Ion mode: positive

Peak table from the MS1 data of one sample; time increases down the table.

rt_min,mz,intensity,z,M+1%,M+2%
15.64,688.670,1.1e1,1,65,-
15.64,533.507,9.1e0,-,-,-
15.64,429.421,7.1e0,-,-,-
15.65,596.614,2.8e1,-,-,-
15.65,165.997,2.4e1,-,-,-
15.65,609.617,2.0e1,-,-,-
15.65,114.015,1.7e1,-,-,-
15.65,555.571,1.6e1,-,-,-
15.65,690.711,1.2e1,-,-,-
15.65,113.525,8.2e0,-,-,-
15.66,562.549,3.7e1,-,-,-
15.66,572.528,1.8e1,-,-,-
15.66,706.709,1.6e1,-,-,-
15.66,183.967,1.3e1,-,-,-
15.66,137.966,9.1e0,-,-,-
15.66,543.460,6.1e0,-,-,-
15.67,620.619,3.1e1,-,-,-
15.67,245.883,3.0e1,-,-,-
15.67,520.487,1.9e1,-,-,-
15.67,391.298,1.1e1,-,-,-
15.67,157.087,8.1e0,-,-,-
15.68,540.551,3.7e1,-,-,-
15.68,650.655,2.3e1,-,-,-
15.68,647.639,1.6e1,-,-,-
15.68,525.535,1.4e1,-,-,-
15.68,703.658,1.0e1,-,-,-
15.68,170.104,8.7e0,-,-,-
15.69,588.554,2.3e1,-,-,-
15.69,652.681,2.2e1,-,-,-
15.69,639.652,1.7e1,-,-,-
15.69,495.452,7.1e0,-,-,-
15.70,590.584,3.4e1,-,-,-
15.70,618.607,2.6e1,-,-,-
15.70,103.958,2.1e1,-,-,-
15.70,142.994,2.1e1,-,-,-
15.70,698.667,1.3e1,-,-,-
15.70,533.507,9.1e0,-,-,-
15.70,538.534,3.7e1,1,46,-
15.70,509.491,1.6e1,-,-,-
15.70,728.697,1.1e1,-,-,-
15.70,101.963,6.1e0,-,-,-
15.71,453.785,2.0e1,-,-,-
15.71,508.484,1.9e1,-,-,-
15.71,643.598,1.6e1,-,-,-
15.72,577.554,2.3e1,-,-,-
15.72,662.662,1.7e1,-,-,-
15.72,124.088,8.1e0,-,-,-
15.73,646.619,3.0e1,-,-,-
15.73,115.967,2.7e1,-,-,-
15.73,638.668,2.3e1,-,-,-
15.73,675.635,9.1e0,-,-,-
15.73,687.664,8.1e0,-,-,-
15.74,554.573,3.3e1,-,-,-
15.74,618.597,3.1e1,-,-,-
15.74,534.504,2.8e1,-,-,-
15.74,182.194,2.0e1,-,-,-
15.74,567.560,1.7e1,-,-,-
15.74,523.515,1.6e1,-,-,-
15.74,470.469,1.5e1,-,-,-
15.74,136.028,1.1e1,-,-,-
15.74,225.000,9.1e0,-,-,-
15.75,604.598,3.1e1,-,-,-
15.75,634.637,2.9e1,-,-,-
15.75,630.602,2.2e1,-,-,-
15.75,724.709,7.3e0,-,-,-
15.75,574.545,2.8e1,-,-,-
15.75,565.568,2.2e1,-,-,-
15.75,598.539,1.9e1,-,-,-
15.75,498.511,1.6e1,-,-,-
15.75,500.504,9.1e0,-,-,-
15.75,172.992,6.5e0,-,-,-
15.76,588.562,3.3e1,-,-,-
15.76,526.538,2.3e1,-,-,-
15.76,138.980,1.8e1,-,-,-
15.76,494.464,1.5e1,-,-,-
15.76,528.563,1.0e1,-,-,-
15.77,661.653,1.8e1,-,-,-
15.77,559.506,1.4e1,-,-,-
15.77,669.601,1.4e1,-,-,-
15.77,456.459,7.4e0,-,-,-
15.77,156.991,7.1e0,-,-,-
15.78,688.670,1.9e1,-,-,-
15.78,716.681,1.3e1,-,-,-
15.78,217.120,1.2e1,-,-,-
15.78,399.299,8.5e0,-,-,-
15.78,313.265,5.1e0,-,-,-
15.79,536.524,3.3e1,-,-,-
15.79,648.636,3.2e1,-,-,-
15.79,520.499,2.2e1,-,-,-
15.79,686.660,1.7e1,-,-,-
15.79,546.508,1.6e1,-,-,-
15.80,634.629,3.5e1,1,65,-
15.80,624.641,3.2e1,-,-,-
15.80,548.518,2.7e1,-,-,-
15.80,549.522,1.9e1,-,-,-
15.80,556.589,1.4e1,-,-,-
15.80,677.684,1.4e1,-,-,-
15.80,478.435,6.1e0,-,-,-
15.80,459.473,4.1e0,-,-,-
15.81,284.918,3.4e1,-,-,-
